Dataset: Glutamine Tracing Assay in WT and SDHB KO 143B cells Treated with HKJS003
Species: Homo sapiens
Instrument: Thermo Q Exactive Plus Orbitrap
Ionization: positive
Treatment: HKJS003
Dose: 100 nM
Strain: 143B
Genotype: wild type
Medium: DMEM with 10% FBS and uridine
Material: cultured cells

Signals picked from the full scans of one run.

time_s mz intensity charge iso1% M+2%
39 133.064 3.2e4 - - -
39 205.086 2.7e4 - - -
39 204.088 2.5e4 - - -
41 137.082 3.4e4 - - -
41 163.075 3.0e4 - - -
41 405.200 3.0e4 - - -
41 135.081 2.8e4 - - -
42 118.091 4.4e4 - - -
42 88.079 2.8e4 - - -
42 79.022 2.5e4 - - -
44 130.148 3.6e4 - - -
44 194.154 2.4e4 - - -
44 398.174 2.4e4 - - -
47 130.174 2.7e4 - - -
48 113.060 2.7e4 - - -
48 84.056 2.4e4 - - -
50 141.114 1.4e5 - - -
50 130.154 1.2e5 - - -
50 185.165 3.6e4 - - -
50 171.186 3.0e4 - - -
51 150.078 3.2e4 - - -
54 130.154 1.7e5 - - -
54 118.082 4.8e4 - - -
54 182.118 3.5e4 - - -
54 210.113 2.8e4 - - -
54 280.163 2.3e4 - - -
55 130.168 4.7e4 - - -
57 131.156 9.1e4 - - -
58 130.164 1.7e5 - - -
58 131.165 8.0e4 - - -
58 206.190 2.8e4 - - -
58 114.055 2.6e4 - - -
58 319.055 2.3e4 - - -
58 237.185 2.3e4 - - -
60 132.166 9.2e4 - - -
60 130.143 4.4e4 - - -
60 130.174 3.6e4 - - -
60 126.055 3.3e4 - - -
60 130.207 3.3e4 - - -
60 314.325 2.7e4 - - -
60 306.300 2.7e4 - - -
60 172.147 2.5e4 - - -
61 659.513 3.2e4 - - -
63 130.155 1.5e5 - - -
63 167.093 2.6e4 - - -
63 226.180 2.6e4 - - -
63 134.072 2.6e4 - - -
63 102.067 2.3e4 - - -
64 130.154 1.3e5 - - -
64 130.111 3.2e4 - - -
64 208.133 2.6e4 - - -
64 130.179 2.5e4 - - -
64 182.190 2.5e4 - - -
64 564.359 2.3e4 - - -
66 130.163 1.8e5 - - -
66 118.091 4.5e4 - - -
66 154.134 2.5e4 - - -
66 175.090 2.4e4 - - -
67 130.170 4.3e4 - - -
67 139.988 3.3e4 - - -
67 124.041 2.8e4 - - -
67 248.237 2.5e4 - - -
69 398.174 2.8e4 - - -
70 105.045 9.1e4 - - -
73 104.071 3.0e5 - - -
73 100.040 2.9e4 - - -
73 405.200 2.9e4 - - -
73 113.060 2.7e4 - - -
74 139.123 2.8e5 - - -
74 118.091 4.1e4 - - -
74 537.377 2.7e4 - - -
74 107.071 2.4e4 - - -
74 198.149 2.4e4 - - -
76 387.137 2.9e4 - - -
76 502.374 2.8e4 - - -
76 200.165 2.7e4 - - -
76 208.063 2.6e4 - - -
76 268.032 2.6e4 - - -
77 74.099 5.3e4 - - -
77 417.377 2.5e4 - - -
79 306.300 2.7e4 - - -
80 105.045 9.2e4 - - -
80 174.112 3.1e4 - - -
82 90.092 4.7e5 - - -
82 149.082 3.5e4 - - -
82 138.055 3.1e4 - - -
83 121.102 2.6e4 - - -
85 138.103 3.4e4 - - -
86 118.091 4.4e4 - - -
86 214.180 2.5e4 - - -
88 74.099 5.2e4 - - -
92 168.069 5.5e4 - - -
92 94.046 3.8e4 - - -
92 106.087 2.9e4 - - -
92 198.149 2.9e4 - - -
92 214.253 2.4e4 - - -
92 150.103 2.4e4 - - -
93 167.118 3.0e4 - - -
93 659.513 2.7e4 - - -
93 78.956 2.6e4 - - -
93 314.325 2.6e4 - - -
93 153.139 2.3e4 - - -
96 118.091 4.0e4 - - -
96 168.102 2.8e4 - - -
98 206.154 1.2e5 1 19 -
98 125.038 3.4e4 - - -
98 107.071 3.2e4 - - -
98 230.175 2.7e4 - - -
99 130.154 8.4e4 - - -
99 163.123 3.5e4 - - -
99 166.098 3.2e4 - - -
99 154.134 2.4e4 - - -
101 180.130 3.0e4 - - -
101 222.112 3.0e4 - - -
101 494.566 2.4e4 - - -
102 237.196 2.4e5 1 17 -
102 473.305 3.5e4 - - -
102 417.377 2.9e4 - - -
104 107.967 8.7e4 - - -
104 148.994 3.1e4 - - -
104 198.185 3.0e4 - - -
104 126.055 2.8e4 - - -
104 520.333 2.7e4 - - -
104 135.081 2.4e4 - - -
104 148.087 2.3e4 - - -
105 118.082 4.3e4 - - -
105 225.173 3.3e4 - - -
105 339.264 3.0e4 - - -
105 178.115 2.9e4 - - -
105 202.108 2.8e4 - - -
106 130.154 8.6e4 - - -
106 130.155 6.9e4 - - -
106 199.217 4.0e4 - - -
106 129.139 3.8e4 - - -
106 96.064 2.9e4 - - -
106 121.088 2.9e4 - - -
106 205.086 2.8e4 - - -
106 149.060 2.6e4 - - -
108 174.113 2.3e4 - - -
109 182.191 4.2e4 - - -
109 222.149 3.6e4 - - -
109 150.078 3.4e4 - - -
109 168.113 2.9e4 - - -
109 502.374 2.8e4 - - -
111 130.164 7.5e4 - - -
111 132.081 3.0e4 - - -
111 124.042 3.0e4 - - -
112 385.274 5.3e5 1 26 -
112 766.563 1.9e5 1 40 -
112 884.545 1.3e5 - - -
112 536.351 8.0e4 - - -
112 387.290 7.6e4 - - -
112 821.534 5.8e4 1 67 -
112 797.531 4.0e4 - - -
112 118.091 3.7e4 - - -
114 520.356 5.1e5 1 31 -
114 838.560 4.6e5 1 60 -
114 313.274 1.8e5 - - -
114 866.591 1.6e5 - - -
114 311.258 1.6e5 - - -
114 337.274 1.4e5 - - -
114 885.548 1.3e5 1 69 -
114 814.560 1.3e5 1 54 -
114 810.529 7.8e4 - - -
114 361.274 6.3e4 - - -
114 285.243 5.7e4 - - -
114 864.573 5.4e4 - - -
114 862.558 3.6e4 - - -
115 627.536 4.9e5 1 41 23
115 790.567 4.2e5 1 43 -
115 788.545 3.2e5 1 45 -
115 902.576 3.2e5 1 57 -
115 625.520 2.9e5 1 49 -
115 577.520 2.6e5 1 47 17
115 762.530 2.6e5 1 43 44
115 836.545 2.0e5 1 60 -
115 492.324 1.8e5 - - -
115 887.564 1.6e5 1 54 -
115 812.544 1.5e5 1 56 -
115 475.298 1.2e5 - - -
115 364.342 1.2e5 - - -
115 599.505 9.3e4 - - -
115 876.560 8.7e4 - - -
115 488.356 7.8e4 - - -
117 603.536 1.8e5 1 54 -
117 84.508 1.7e5 - - -
117 460.294 1.1e5 - - -
117 775.548 1.1e5 - - -
117 774.544 1.0e5 - - -
117 575.504 8.5e4 - - -
117 488.326 7.8e4 - - -
117 420.293 7.5e4 - - -
118 768.554 5.5e5 1 44 -
118 766.538 5.3e5 1 53 -
118 708.512 4.7e5 1 42 -
118 748.528 4.7e5 1 52 -
118 752.559 3.7e5 1 51 -
118 794.569 2.3e5 1 50 -
118 776.557 2.2e5 1 38 -
118 532.440 2.2e5 1 30 -
118 740.523 1.8e5 1 37 -
118 81.394 1.8e5 - - -
118 880.588 1.7e5 1 55 -
118 84.620 1.6e5 - - -
118 538.520 1.6e5 - - -
118 778.575 1.5e5 - - -
118 722.511 1.4e5 - - -
118 380.337 1.3e5 - - -
118 91.055 1.2e5 - - -
118 520.510 1.2e5 - - -
118 118.123 1.1e5 - - -
118 468.390 9.5e4 - - -
118 336.311 9.5e4 - - -
118 81.505 8.5e4 - - -
118 728.559 7.8e4 - - -
118 330.246 7.4e4 - - -
118 532.412 5.2e4 - - -
118 738.508 4.7e4 - - -
120 279.159 3.7e5 1 19 -
120 856.585 3.6e5 1 76 -
120 190.050 3.4e5 - - -
120 792.554 3.1e5 1 48 -
120 716.523 2.3e5 1 48 -
120 87.511 2.1e5 - - -
120 742.538 1.7e5 1 50 -
120 167.034 1.6e5 - - -
120 882.601 1.3e5 - - -
120 431.385 1.3e5 - - -
120 702.540 1.1e5 - - -
120 690.508 1.1e5 - - -
120 420.332 1.1e5 - - -
120 878.572 1.1e5 - - -
120 816.590 1.0e5 - - -
120 113.133 9.0e4 - - -
120 884.613 7.1e4 - - -
121 822.636 4.5e5 1 46 -
121 804.554 3.9e5 1 51 -
121 854.570 3.7e5 1 60 -
121 228.196 3.0e5 - - -
121 338.342 2.2e5 - - -
121 770.567 2.2e5 - - -
121 226.180 2.1e5 - - -
121 778.538 2.0e5 1 60 -
121 796.583 1.8e5 1 53 -
121 89.842 1.7e5 - - -
121 85.399 1.5e5 - - -
121 839.634 1.4e5 1 62 -
121 798.598 1.3e5 1 79 -
121 121.029 1.1e5 - - -
121 515.413 1.0e5 - - -
121 89.618 1.0e5 - - -
121 452.395 8.4e4 - - -
121 92.509 8.2e4 - - -
121 88.289 8.1e4 - - -
121 828.554 8.0e4 - - -
121 556.443 7.7e4 - - -
121 89.954 7.4e4 - - -
121 752.521 6.7e4 - - -
121 758.642 5.9e4 - - -
121 752.626 5.8e4 - - -
122 818.605 5.3e5 1 57 -
122 742.576 4.6e5 1 50 -
122 399.251 3.6e5 - - -
122 740.584 2.7e5 - - -
122 800.616 2.6e5 1 53 -
122 860.617 1.7e5 1 75 -
122 862.631 1.7e5 1 47 -
122 86.952 1.4e5 - - -
122 692.523 1.4e5 - - -
122 776.581 1.3e5 - - -
122 780.590 1.2e5 1 60 -
122 369.352 1.2e5 - - -
122 791.579 1.1e5 - - -
122 658.511 8.7e4 - - -
122 90.066 8.4e4 - - -
122 88.065 7.6e4 - - -
122 81.171 7.0e4 - - -
122 87.063 6.7e4 - - -
122 82.952 6.6e4 - - -
122 848.653 5.6e4 - - -
124 418.244 5.0e5 1 19 -
124 421.318 4.8e5 1 21 -
124 84.285 4.7e5 - - -
124 690.543 4.3e5 1 43 -
124 84.621 4.1e5 - - -
124 754.538 3.4e5 1 51 -
124 87.511 2.6e5 - - -
124 767.609 2.5e5 - - -
124 81.506 2.3e5 - - -
124 449.349 2.2e5 - - -
124 84.397 2.1e5 - - -
124 87.176 2.0e5 - - -
124 79.841 1.7e5 - - -
124 453.300 1.7e5 - - -
124 408.369 1.6e5 - - -
124 664.528 1.5e5 - - -
124 304.176 1.4e5 - - -
124 391.342 1.4e5 - - -
124 84.732 1.3e5 - - -
124 113.060 1.3e5 - - -
124 244.191 1.2e5 - - -
124 446.275 1.2e5 - - -
124 728.523 1.2e5 - - -
124 424.363 1.2e5 - - -
124 84.284 1.1e5 - - -
124 125.000 9.8e4 - - -
124 864.647 9.7e4 - - -
124 512.416 9.2e4 - - -
124 78.504 9.2e4 - - -
124 87.287 9.0e4 - - -
124 688.525 8.7e4 - - -
124 496.421 7.8e4 - - -
124 600.469 7.6e4 - - -
124 822.599 7.3e4 - - -
124 415.212 6.2e4 - - -
124 81.617 6.0e4 - - -
124 850.667 5.5e4 - - -
125 246.152 2.9e5 - - -
125 372.244 2.9e5 - - -
125 390.254 2.4e5 1 28 -
125 720.552 2.3e5 1 52 -
125 710.551 2.2e5 1 36 85
125 82.956 2.2e5 - - -
125 483.311 1.5e5 - - -
125 87.398 1.5e5 - - -
125 771.572 1.2e5 - - -
125 308.280 1.2e5 - - -
125 82.732 1.1e5 - - -
125 291.253 1.0e5 - - -
125 465.301 1.0e5 - - -
125 83.067 9.8e4 - - -
125 714.566 9.5e4 - - -
125 436.400 8.5e4 - - -
125 783.608 8.5e4 - - -
125 820.584 7.3e4 - - -
125 87.623 6.8e4 - - -
125 85.623 5.8e4 - - -
125 78.280 5.8e4 - - -
127 331.227 5.0e5 1 23 -
127 814.633 4.9e5 1 51 26
127 732.588 3.9e5 1 47 -
127 838.629 2.9e5 - - -
127 171.138 2.3e5 - - -
127 313.216 1.9e5 - - -
127 387.180 1.9e5 - - -
127 243.183 1.7e5 - - -
127 404.207 1.4e5 - - -
127 277.201 1.3e5 - - -
127 432.238 1.3e5 - - -
127 294.228 1.1e5 - - -
127 301.216 1.0e5 - - -
127 741.588 9.5e4 - - -
127 650.440 6.7e4 - - -
127 79.953 6.3e4 - - -
127 85.842 5.0e4 - - -
128 343.227 4.7e5 - - -
128 361.237 3.8e5 1 32 -
128 373.237 3.6e5 1 25 -
128 345.275 2.1e5 - - -
128 355.227 1.6e5 - - -
128 824.651 1.6e5 1 44 -
128 325.216 1.4e5 - - -
128 791.624 1.4e5 - - -
128 406.295 1.2e5 - - -
128 203.143 9.9e4 - - -
128 760.513 8.9e4 - - -
128 263.164 8.4e4 - - -
128 85.846 6.0e4 - - -
130 367.132 4.4e5 1 18 -
130 550.351 2.3e5 1 39 -
130 424.306 1.9e5 - - -
130 572.335 9.2e4 - - -
130 800.651 8.1e4 - - -
130 729.592 7.0e4 - - -
130 195.138 6.0e4 - - -
131 183.078 2.7e5 - - -
131 436.306 1.3e5 - - -
131 78.175 1.3e5 - - -
131 98.985 1.3e5 - - -
131 209.154 1.1e5 - - -
131 140.011 1.1e5 - - -
131 524.299 1.0e5 - - -
131 391.248 9.6e4 - - -
131 403.248 9.4e4 - - -
131 174.131 9.0e4 - - -
132 675.544 3.7e5 1 42 -
132 233.154 2.3e5 - - -
132 689.560 1.7e5 - - -
132 480.309 1.3e5 - - -
132 172.170 8.8e4 - - -
132 218.121 7.5e4 - - -
132 707.592 6.8e4 - - -
132 208.170 6.5e4 - - -
132 78.286 5.5e4 - - -
134 251.164 2.4e5 - - -
134 759.223 2.4e5 1 70 43
134 482.325 1.2e5 - - -
134 522.321 1.2e5 - - -
134 722.595 1.1e5 - - -
134 506.361 1.1e5 - - -
